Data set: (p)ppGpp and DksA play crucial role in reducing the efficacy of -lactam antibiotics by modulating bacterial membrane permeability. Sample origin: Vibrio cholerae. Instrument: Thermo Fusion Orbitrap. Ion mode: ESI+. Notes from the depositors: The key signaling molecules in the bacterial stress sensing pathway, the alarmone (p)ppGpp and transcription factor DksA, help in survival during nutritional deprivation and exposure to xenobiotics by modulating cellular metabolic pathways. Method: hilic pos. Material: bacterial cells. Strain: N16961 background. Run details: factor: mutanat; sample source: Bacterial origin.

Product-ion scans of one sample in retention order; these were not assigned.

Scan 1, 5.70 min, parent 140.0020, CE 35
| m/z | rel. int. |
|---|---|
| 50.0937 | 79 |
| 52.5331 | 85 |
| 66.2505 | 87 |
| 66.9613 | 100 |
| 76.6524 | 96 |
| 79.5395 | 91 |
| 94.4800 | 88 |
| 95.8374 | 87 |
| 96.5584 | 85 |
| 96.9773 | 83 |
| 100.8119 | 77 |
| 121.5031 | 92 |

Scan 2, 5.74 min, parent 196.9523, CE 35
| m/z | rel. int. |
|---|---|
| 50.1956 | 52 |
| 61.7329 | 52 |
| 74.1012 | 57 |
| 74.6108 | 57 |
| 80.8495 | 58 |
| 81.4637 | 57 |
| 83.0078 | 58 |
| 83.3488 | 58 |
| 115.0371 | 51 |
| 136.3064 | 55 |
| 139.2196 | 56 |
| 173.5481 | 100 |
| 183.2984 | 52 |

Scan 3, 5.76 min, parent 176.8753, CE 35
| m/z | rel. int. |
|---|---|
| 56.9998 | 29 |
| 64.9276 | 32 |
| 118.0866 | 52 |
| 176.8761 | 100 |

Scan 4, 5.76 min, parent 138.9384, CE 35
| m/z | rel. int. |
|---|---|
| 56.0135 | 43 |
| 69.0337 | 100 |
| 71.9811 | 48 |
| 108.0404 | 37 |

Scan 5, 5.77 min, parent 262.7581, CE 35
| m/z | rel. int. |
|---|---|
| 59.0494 | 26 |
| 60.0526 | 8 |
| 112.8963 | 100 |
| 114.8936 | 49 |
| 142.0324 | 31 |
| 149.9610 | 8 |
| 149.9755 | 7 |
| 149.9913 | 9 |
| 150.0071 | 8 |
| 150.0150 | 6 |

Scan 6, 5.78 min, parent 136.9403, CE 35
| m/z | rel. int. |
|---|---|
| 65.9104 | 64 |
| 81.0702 | 100 |
| 98.1355 | 67 |

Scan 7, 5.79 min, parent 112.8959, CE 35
| m/z | rel. int. |
|---|---|
| 85.0486 | 26 |
| 112.8961 | 100 |

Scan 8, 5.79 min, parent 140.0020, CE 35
| m/z | rel. int. |
|---|---|
| 54.5591 | 76 |
| 57.3379 | 100 |
| 60.8549 | 67 |
| 63.8186 | 79 |
| 81.5087 | 73 |
| 81.8685 | 70 |
| 82.0674 | 83 |
| 94.2220 | 77 |
| 94.3734 | 71 |
| 102.7231 | 73 |
| 127.6662 | 75 |
| 132.0197 | 88 |

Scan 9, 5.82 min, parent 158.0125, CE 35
| m/z | rel. int. |
|---|---|
| 57.0349 | 63 |
| 58.0654 | 83 |
| 70.0655 | 100 |
| 96.8914 | 71 |

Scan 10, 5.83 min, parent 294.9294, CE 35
| m/z | rel. int. |
|---|---|
| 57.5556 | 80 |
| 61.7675 | 97 |
| 66.5368 | 82 |
| 81.7109 | 79 |
| 93.1403 | 85 |
| 112.8961 | 96 |
| 127.3468 | 94 |
| 131.8201 | 100 |
| 150.1051 | 97 |
| 188.2440 | 92 |

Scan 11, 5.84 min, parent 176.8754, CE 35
| m/z | rel. int. |
|---|---|
| 59.9002 | 17 |
| 72.0165 | 16 |
| 89.0095 | 16 |
| 105.1167 | 19 |
| 118.0869 | 20 |
| 176.8762 | 100 |

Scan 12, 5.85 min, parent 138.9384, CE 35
| m/z | rel. int. |
|---|---|
| 54.8977 | 50 |
| 69.0337 | 61 |
| 87.1119 | 49 |
| 121.0401 | 100 |

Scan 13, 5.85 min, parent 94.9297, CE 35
| m/z | rel. int. |
|---|---|
| 50.9244 | 47 |
| 53.9977 | 100 |
| 59.1621 | 48 |
| 73.4706 | 45 |
| 74.3340 | 49 |

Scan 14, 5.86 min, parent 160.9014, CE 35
| m/z | rel. int. |
|---|---|
| 61.2371 | 46 |
| 66.4933 | 44 |
| 72.0810 | 100 |
| 90.1536 | 51 |
| 94.8384 | 53 |
| 133.6752 | 46 |
| 153.9380 | 49 |
| 160.9014 | 63 |

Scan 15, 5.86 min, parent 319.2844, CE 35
| m/z | rel. int. |
|---|---|
| 68.9772 | 14 |
| 69.0693 | 16 |
| 87.9181 | 13 |
| 94.9300 | 30 |
| 112.8962 | 100 |
| 143.0280 | 13 |
| 162.9240 | 16 |
| 237.7691 | 17 |
| 259.0486 | 14 |

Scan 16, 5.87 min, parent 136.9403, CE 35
| m/z | rel. int. |
|---|---|
| 68.8913 | 100 |
| 70.9660 | 80 |
| 81.0701 | 94 |
| 85.0979 | 96 |
| 95.0860 | 91 |

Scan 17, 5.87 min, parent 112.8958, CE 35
| m/z | rel. int. |
|---|---|
| 72.0812 | 50 |
| 93.9170 | 22 |
| 112.8960 | 100 |

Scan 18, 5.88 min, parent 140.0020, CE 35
| m/z | rel. int. |
|---|---|
| 50.4998 | 92 |
| 59.0047 | 80 |
| 69.0337 | 83 |
| 74.5031 | 90 |
| 88.2626 | 88 |
| 96.8417 | 82 |
| 131.9441 | 100 |

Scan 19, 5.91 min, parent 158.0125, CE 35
| m/z | rel. int. |
|---|---|
| 52.5769 | 78 |
| 52.5932 | 100 |
| 53.1680 | 73 |
| 54.7291 | 74 |
| 58.0654 | 89 |
| 100.4996 | 75 |
| 138.8746 | 85 |

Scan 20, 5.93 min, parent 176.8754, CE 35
| m/z | rel. int. |
|---|---|
| 50.5746 | 24 |
| 54.3602 | 19 |
| 55.1702 | 22 |
| 63.1649 | 18 |
| 63.4059 | 22 |
| 64.6763 | 19 |
| 75.1172 | 19 |
| 77.8580 | 20 |
| 89.3626 | 21 |
| 109.4360 | 21 |
| 118.0866 | 46 |
| 148.8543 | 21 |
| 173.5361 | 61 |
| 176.8762 | 100 |

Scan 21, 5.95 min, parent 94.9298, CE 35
| m/z | rel. int. |
|---|---|
| 53.9977 | 100 |
| 55.9972 | 53 |
| 85.8917 | 67 |

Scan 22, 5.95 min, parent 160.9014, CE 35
| m/z | rel. int. |
|---|---|
| 53.9945 | 70 |
| 72.0811 | 90 |
| 141.1471 | 84 |
| 156.9866 | 87 |
| 160.9023 | 100 |

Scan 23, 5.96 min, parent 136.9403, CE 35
| m/z | rel. int. |
|---|---|
| 58.9880 | 65 |
| 67.9268 | 62 |
| 81.0702 | 100 |
| 81.9557 | 74 |
| 83.0777 | 58 |
| 119.0358 | 80 |
| 129.9898 | 65 |

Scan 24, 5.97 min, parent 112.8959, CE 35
| m/z | rel. int. |
|---|---|
| 54.0856 | 38 |
| 72.0811 | 100 |
| 85.0545 | 34 |
| 112.8961 | 80 |

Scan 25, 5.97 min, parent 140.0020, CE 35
| m/z | rel. int. |
|---|---|
| 81.0452 | 100 |
| 88.0835 | 19 |
| 124.9929 | 23 |
| 133.1129 | 20 |

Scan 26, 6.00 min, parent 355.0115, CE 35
| m/z | rel. int. |
|---|---|
| 59.0545 | 8 |
| 62.0320 | 8 |
| 132.0657 | 16 |
| 143.0818 | 13 |
| 160.0612 | 19 |
| 177.0206 | 8 |
| 207.9989 | 16 |
| 247.0931 | 19 |
| 283.9716 | 9 |
| 294.9918 | 17 |
| 309.0067 | 20 |
| 355.0128 | 100 |

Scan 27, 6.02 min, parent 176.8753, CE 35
| m/z | rel. int. |
|---|---|
| 82.6897 | 26 |
| 83.0488 | 25 |
| 89.8570 | 27 |
| 91.2023 | 28 |
| 136.0620 | 34 |
| 154.8919 | 26 |
| 173.5342 | 100 |

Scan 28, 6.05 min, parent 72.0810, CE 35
| m/z | rel. int. |
|---|---|
| 50.1821 | 1 |
| 52.8121 | 2 |
| 55.2692 | 1 |
| 60.5238 | 1 |
| 61.5689 | 1 |
| 61.9425 | 1 |
| 65.3970 | 1 |
| 72.0812 | 100 |

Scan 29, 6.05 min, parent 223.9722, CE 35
| m/z | rel. int. |
|---|---|
| 50.9754 | 44 |
| 52.5428 | 37 |
| 52.5444 | 36 |
| 69.4149 | 36 |
| 117.3211 | 39 |
| 145.5228 | 40 |
| 173.5466 | 100 |
| 223.9735 | 71 |

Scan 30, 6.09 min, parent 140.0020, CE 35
| m/z | rel. int. |
|---|---|
| 54.2863 | 100 |
| 58.0886 | 89 |
| 84.6664 | 92 |
| 95.6394 | 82 |

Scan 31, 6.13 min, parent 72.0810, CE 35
| m/z | rel. int. |
|---|---|
| 53.8171 | 1 |
| 55.5859 | 1 |
| 59.4361 | 1 |
| 59.6580 | 1 |
| 72.0812 | 100 |

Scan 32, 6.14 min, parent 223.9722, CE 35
| m/z | rel. int. |
|---|---|
| 66.0694 | 92 |
| 147.0260 | 100 |
| 160.8713 | 84 |
| 161.1363 | 81 |

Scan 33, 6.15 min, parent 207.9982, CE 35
| m/z | rel. int. |
|---|---|
| 54.4033 | 53 |
| 66.6953 | 58 |
| 71.1257 | 49 |
| 71.2579 | 50 |
| 96.6559 | 52 |
| 99.2164 | 61 |
| 149.0605 | 100 |
| 161.3953 | 59 |
| 180.8654 | 54 |

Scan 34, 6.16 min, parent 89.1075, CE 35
| m/z | rel. int. |
|---|---|
| 72.0812 | 100 |

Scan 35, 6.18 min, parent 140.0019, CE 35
| m/z | rel. int. |
|---|---|
| 57.1553 | 31 |
| 63.5302 | 35 |
| 98.9845 | 100 |
| 119.9370 | 28 |

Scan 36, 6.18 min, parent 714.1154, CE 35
| m/z | rel. int. |
|---|---|
| 62.0948 | 58 |
| 84.0447 | 41 |
| 97.0289 | 72 |
| 130.0503 | 44 |
| 148.0607 | 100 |
| 343.8648 | 46 |
| 394.7942 | 56 |
| 440.3002 | 45 |
| 471.9547 | 44 |
| 641.7333 | 47 |

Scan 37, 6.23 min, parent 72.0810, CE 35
| m/z | rel. int. |
|---|---|
| 52.8346 | 1 |
| 57.5549 | 1 |
| 59.4506 | 1 |
| 72.0812 | 100 |

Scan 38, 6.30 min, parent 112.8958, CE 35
| m/z | rel. int. |
|---|---|
| 54.0597 | 22 |
| 72.0813 | 100 |
| 95.0243 | 36 |
| 112.8962 | 29 |

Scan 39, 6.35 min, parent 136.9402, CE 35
| m/z | rel. int. |
|---|---|
| 81.0703 | 19 |
| 94.0402 | 17 |
| 119.0358 | 100 |

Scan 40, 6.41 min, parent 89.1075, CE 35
| m/z | rel. int. |
|---|---|
| 72.0812 | 100 |

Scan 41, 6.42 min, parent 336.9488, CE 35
| m/z | rel. int. |
|---|---|
| 57.0703 | 46 |
| 59.0496 | 100 |
| 61.0629 | 34 |
| 71.0860 | 50 |
| 103.0759 | 85 |
| 104.1361 | 34 |
| 125.0025 | 36 |
| 156.8862 | 51 |
| 195.2516 | 35 |
| 336.9509 | 91 |

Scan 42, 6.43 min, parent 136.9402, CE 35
| m/z | rel. int. |
|---|---|
| 59.0250 | 49 |
| 59.0387 | 50 |
| 75.9009 | 43 |
| 81.0703 | 98 |
| 94.0403 | 51 |
| 109.0511 | 45 |
| 119.0357 | 100 |

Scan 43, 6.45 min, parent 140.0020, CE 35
| m/z | rel. int. |
|---|---|
| 69.0338 | 53 |
| 86.2884 | 35 |
| 97.6756 | 31 |
| 98.9845 | 100 |
| 134.1593 | 28 |

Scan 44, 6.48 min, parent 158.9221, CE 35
| m/z | rel. int. |
|---|---|
| 57.0275 | 77 |
| 58.5473 | 71 |
| 59.2734 | 86 |
| 71.7580 | 85 |
| 75.3633 | 83 |
| 76.4979 | 78 |
| 82.2465 | 82 |
| 89.6699 | 72 |
| 106.3332 | 100 |
| 118.2746 | 89 |
| 149.4224 | 83 |

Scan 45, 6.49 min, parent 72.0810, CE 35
| m/z | rel. int. |
|---|---|
| 52.6189 | 2 |
| 70.2121 | 2 |
| 72.0812 | 100 |

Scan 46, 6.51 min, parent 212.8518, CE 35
| m/z | rel. int. |
|---|---|
| 94.9300 | 32 |
| 112.1127 | 18 |
| 165.9159 | 16 |
| 196.0870 | 15 |
| 212.8527 | 100 |

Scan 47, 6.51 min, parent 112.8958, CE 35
| m/z | rel. int. |
|---|---|
| 53.0443 | 39 |
| 56.9079 | 41 |
| 62.0109 | 38 |
| 72.0812 | 100 |

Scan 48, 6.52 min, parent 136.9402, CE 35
| m/z | rel. int. |
|---|---|
| 50.8944 | 61 |
| 59.0675 | 64 |
| 81.0700 | 76 |
| 82.0159 | 81 |
| 119.0356 | 100 |
| 131.0921 | 63 |

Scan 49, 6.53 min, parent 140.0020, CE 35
| m/z | rel. int. |
|---|---|
| 58.2780 | 65 |
| 59.4093 | 72 |
| 64.9823 | 70 |
| 67.6917 | 78 |
| 71.1448 | 74 |
| 96.4609 | 75 |
| 98.9845 | 100 |
| 108.7931 | 69 |
| 115.3237 | 91 |
| 122.2271 | 67 |
| 128.2620 | 89 |

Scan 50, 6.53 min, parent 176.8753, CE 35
| m/z | rel. int. |
|---|---|
| 52.0489 | 34 |
| 54.9752 | 35 |
| 57.0219 | 29 |
| 176.8757 | 100 |

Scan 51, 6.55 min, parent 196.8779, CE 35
| m/z | rel. int. |
|---|---|
| 52.6696 | 37 |
| 56.4093 | 31 |
| 58.1811 | 30 |
| 62.5051 | 28 |
| 72.5228 | 41 |
| 93.5104 | 33 |
| 116.3717 | 28 |
| 117.5978 | 34 |
| 160.5849 | 37 |
| 173.5340 | 76 |
| 173.5470 | 100 |
| 173.5535 | 40 |
| 196.8787 | 60 |

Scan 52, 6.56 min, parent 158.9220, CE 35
| m/z | rel. int. |
|---|---|
| 62.4577 | 70 |
| 65.7269 | 77 |
| 88.1981 | 90 |
| 90.8358 | 84 |
| 93.9352 | 84 |
| 96.1966 | 86 |
| 112.6433 | 83 |
| 118.0187 | 88 |
| 142.2711 | 100 |
| 144.3188 | 77 |

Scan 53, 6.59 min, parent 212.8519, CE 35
| m/z | rel. int. |
|---|---|
| 51.9403 | 16 |
| 58.0654 | 19 |
| 62.9319 | 18 |
| 70.8844 | 17 |
| 85.0765 | 19 |
| 94.9298 | 40 |
| 112.1125 | 34 |
| 212.8527 | 100 |

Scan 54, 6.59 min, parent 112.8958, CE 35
| m/z | rel. int. |
|---|---|
| 56.0627 | 26 |
| 72.0810 | 100 |
| 95.0605 | 32 |
| 112.8959 | 45 |

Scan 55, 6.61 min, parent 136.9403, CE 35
| m/z | rel. int. |
|---|---|
| 58.9690 | 43 |
| 81.0702 | 100 |
| 110.9169 | 43 |
| 119.0357 | 59 |

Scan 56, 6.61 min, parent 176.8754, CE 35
| m/z | rel. int. |
|---|---|
| 57.9110 | 19 |
| 70.0654 | 27 |
| 98.1370 | 18 |
| 156.1779 | 23 |
| 176.8760 | 100 |

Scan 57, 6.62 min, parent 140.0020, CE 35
| m/z | rel. int. |
|---|---|
| 56.0683 | 82 |
| 69.0338 | 79 |
| 96.0866 | 82 |
| 98.9843 | 100 |
| 134.9007 | 82 |

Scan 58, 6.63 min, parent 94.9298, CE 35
| m/z | rel. int. |
|---|---|
| 50.7034 | 95 |
| 57.6885 | 94 |
| 58.5190 | 95 |
| 73.9832 | 100 |
| 74.5531 | 94 |
| 79.6958 | 100 |
| 94.9301 | 97 |

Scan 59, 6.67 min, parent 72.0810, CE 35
| m/z | rel. int. |
|---|---|
| 54.7554 | 1 |
| 72.0812 | 100 |

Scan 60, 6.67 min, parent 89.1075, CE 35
| m/z | rel. int. |
|---|---|
| 72.0812 | 100 |

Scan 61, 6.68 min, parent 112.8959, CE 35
| m/z | rel. int. |
|---|---|
| 72.0812 | 100 |
| 85.5389 | 19 |
| 89.7450 | 18 |

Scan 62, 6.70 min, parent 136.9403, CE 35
| m/z | rel. int. |
|---|---|
| 52.9662 | 47 |
| 66.0773 | 58 |
| 81.0702 | 100 |
| 84.8712 | 50 |
| 85.9746 | 47 |
| 119.0357 | 89 |

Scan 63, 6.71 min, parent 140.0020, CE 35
| m/z | rel. int. |
|---|---|
| 66.9480 | 65 |
| 69.0339 | 100 |
| 75.9649 | 63 |
| 84.0733 | 61 |

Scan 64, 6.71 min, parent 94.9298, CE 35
| m/z | rel. int. |
|---|---|
| 51.3564 | 65 |
| 56.5778 | 70 |
| 65.3564 | 56 |
| 66.8332 | 66 |
| 70.4050 | 60 |
| 74.6661 | 79 |
| 78.1287 | 60 |
| 80.7965 | 57 |
| 83.3105 | 71 |
| 94.9299 | 100 |

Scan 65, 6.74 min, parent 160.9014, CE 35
| m/z | rel. int. |
|---|---|
| 61.6479 | 32 |
| 62.8236 | 33 |
| 71.8831 | 40 |
| 75.3492 | 34 |
| 79.6281 | 41 |
| 80.7211 | 37 |
| 91.8113 | 34 |
| 96.0036 | 35 |
| 105.5933 | 38 |
| 107.3570 | 35 |
| 109.4631 | 35 |
| 160.9018 | 100 |

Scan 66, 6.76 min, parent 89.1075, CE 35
| m/z | rel. int. |
|---|---|
| 72.0812 | 100 |

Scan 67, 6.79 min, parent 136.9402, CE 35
| m/z | rel. int. |
|---|---|
| 52.0399 | 76 |
| 81.0703 | 100 |
| 91.8674 | 72 |

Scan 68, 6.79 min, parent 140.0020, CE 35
| m/z | rel. int. |
|---|---|
| 50.5470 | 52 |
| 59.4548 | 55 |
| 60.2443 | 49 |
| 66.7967 | 58 |
| 69.0338 | 100 |
| 81.7049 | 56 |
| 85.0960 | 52 |
| 90.6281 | 47 |
| 118.5073 | 53 |

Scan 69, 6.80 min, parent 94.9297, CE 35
| m/z | rel. int. |
|---|---|
| 64.9457 | 100 |
| 87.2661 | 98 |

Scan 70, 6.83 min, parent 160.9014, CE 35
| m/z | rel. int. |
|---|---|
| 60.9483 | 33 |
| 66.8608 | 33 |
| 67.8708 | 33 |
| 72.4574 | 34 |
| 75.1517 | 33 |
| 81.6480 | 37 |
| 96.9413 | 35 |
| 117.3719 | 33 |
| 129.5609 | 42 |
| 160.9017 | 100 |

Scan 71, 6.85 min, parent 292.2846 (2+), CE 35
| m/z | rel. int. |
|---|---|
| 57.0338 | 2 |
| 57.0702 | 39 |
| 59.0495 | 100 |
| 69.0701 | 4 |
| 71.0859 | 48 |
| 85.1016 | 44 |
| 97.1015 | 2 |
| 99.1171 | 3 |
| 117.0915 | 23 |
| 135.1022 | 17 |
| 141.1642 | 3 |
| 160.9017 | 2 |
| 176.8758 | 3 |
| 275.2592 | 6 |

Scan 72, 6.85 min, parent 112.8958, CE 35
| m/z | rel. int. |
|---|---|
| 51.9592 | 30 |
| 72.0810 | 100 |
| 72.8917 | 29 |

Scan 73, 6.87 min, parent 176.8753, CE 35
| m/z | rel. int. |
|---|---|
| 51.0092 | 20 |
| 51.9103 | 21 |
| 142.1595 | 18 |
| 176.8761 | 100 |

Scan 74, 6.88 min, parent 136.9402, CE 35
| m/z | rel. int. |
|---|---|
| 81.0703 | 100 |
| 87.0861 | 56 |
| 95.0856 | 76 |
| 119.0357 | 84 |

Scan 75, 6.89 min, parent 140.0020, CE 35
| m/z | rel. int. |
|---|---|
| 58.8135 | 83 |
| 61.4717 | 97 |
| 64.3094 | 87 |
| 65.9217 | 89 |
| 69.0337 | 100 |
| 76.9900 | 91 |
| 102.8132 | 80 |
| 114.3024 | 95 |
| 128.6762 | 82 |

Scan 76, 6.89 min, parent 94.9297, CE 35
| m/z | rel. int. |
|---|---|
| 53.9975 | 70 |
| 77.0515 | 75 |
| 94.9298 | 100 |

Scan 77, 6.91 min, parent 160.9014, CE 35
| m/z | rel. int. |
|---|---|
| 52.5013 | 34 |
| 54.7575 | 41 |
| 58.4097 | 43 |
| 58.5135 | 37 |
| 60.1090 | 33 |
| 62.5404 | 37 |
| 67.8319 | 39 |
| 72.0813 | 39 |
| 73.1207 | 37 |
| 97.4927 | 38 |
| 111.1040 | 35 |
| 118.5226 | 35 |
| 136.3785 | 39 |
| 160.9018 | 100 |

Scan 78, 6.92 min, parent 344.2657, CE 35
| m/z | rel. int. |
|---|---|
| 71.0798 | 19 |
| 84.0811 | 51 |
| 84.9975 | 19 |
| 100.0760 | 55 |
| 110.0691 | 16 |
| 112.8960 | 29 |
| 149.9825 | 23 |
| 149.9982 | 19 |
| 178.9871 | 15 |
| 212.8525 | 48 |
| 228.1718 | 41 |
| 235.9124 | 15 |
| 340.9953 | 16 |
| 344.2670 | 100 |

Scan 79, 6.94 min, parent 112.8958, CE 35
| m/z | rel. int. |
|---|---|
| 50.2482 | 21 |
| 53.2621 | 18 |
| 59.5953 | 19 |
| 67.1779 | 20 |
| 72.0811 | 100 |
| 83.8070 | 17 |
| 88.3051 | 24 |

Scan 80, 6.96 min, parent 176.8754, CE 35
| m/z | rel. int. |
|---|---|
| 56.4239 | 15 |
| 57.8425 | 14 |
| 76.5550 | 11 |
| 89.1781 | 17 |
| 91.0169 | 13 |
| 99.4874 | 13 |
| 99.6241 | 14 |
| 176.8760 | 100 |

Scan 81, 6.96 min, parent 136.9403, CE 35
| m/z | rel. int. |
|---|---|
| 50.9661 | 36 |
| 78.0942 | 44 |
| 81.0702 | 73 |
| 91.8703 | 46 |
| 101.9989 | 45 |
| 119.0357 | 100 |

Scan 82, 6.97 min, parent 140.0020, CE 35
| m/z | rel. int. |
|---|---|
| 52.5871 | 36 |
| 53.2380 | 34 |
| 53.3382 | 40 |
| 58.3061 | 41 |
| 59.4826 | 40 |
| 64.0793 | 49 |
| 64.8487 | 42 |
| 69.0338 | 100 |
| 110.5755 | 47 |
| 111.1535 | 42 |
| 135.9611 | 38 |

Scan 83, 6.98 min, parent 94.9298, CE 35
| m/z | rel. int. |
|---|---|
| 62.0292 | 82 |
| 62.0692 | 100 |
| 94.9299 | 87 |

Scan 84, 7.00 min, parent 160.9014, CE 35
| m/z | rel. int. |
|---|---|
| 61.3066 | 32 |
| 67.6454 | 29 |
| 73.4852 | 34 |
| 90.9899 | 31 |
| 107.1950 | 35 |
| 124.4518 | 36 |
| 160.9017 | 100 |

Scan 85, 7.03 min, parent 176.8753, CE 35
| m/z | rel. int. |
|---|---|
| 62.3614 | 9 |
| 75.6309 | 9 |
| 77.5304 | 10 |
| 105.1723 | 9 |
| 105.3630 | 9 |
| 139.4284 | 9 |
| 139.5581 | 10 |
| 145.9052 | 10 |
| 153.9255 | 11 |
| 176.8760 | 100 |

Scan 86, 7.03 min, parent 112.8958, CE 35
| m/z | rel. int. |
|---|---|
| 71.0822 | 32 |
| 72.0810 | 100 |
| 96.0037 | 35 |
| 96.0444 | 29 |
| 112.8961 | 55 |

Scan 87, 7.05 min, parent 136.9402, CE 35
| m/z | rel. int. |
|---|---|
| 50.9525 | 53 |
| 71.9538 | 67 |
| 81.0703 | 100 |
| 119.0355 | 70 |

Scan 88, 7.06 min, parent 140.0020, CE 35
| m/z | rel. int. |
|---|---|
| 50.9277 | 33 |
| 56.2989 | 40 |
| 56.9323 | 34 |
| 58.2568 | 35 |
| 69.0337 | 100 |
| 91.5333 | 35 |
| 134.4147 | 34 |

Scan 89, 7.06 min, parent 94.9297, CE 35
| m/z | rel. int. |
|---|---|
| 79.0553 | 17 |
| 92.0972 | 20 |
| 94.9301 | 100 |

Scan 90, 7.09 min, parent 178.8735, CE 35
| m/z | rel. int. |
|---|---|
| 64.9814 | 3 |
| 88.0219 | 6 |
| 165.0361 | 4 |
| 178.8740 | 100 |

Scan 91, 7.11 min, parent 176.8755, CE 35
| m/z | rel. int. |
|---|---|
| 115.1474 | 1 |
| 173.5352 | 2 |
| 176.8760 | 100 |
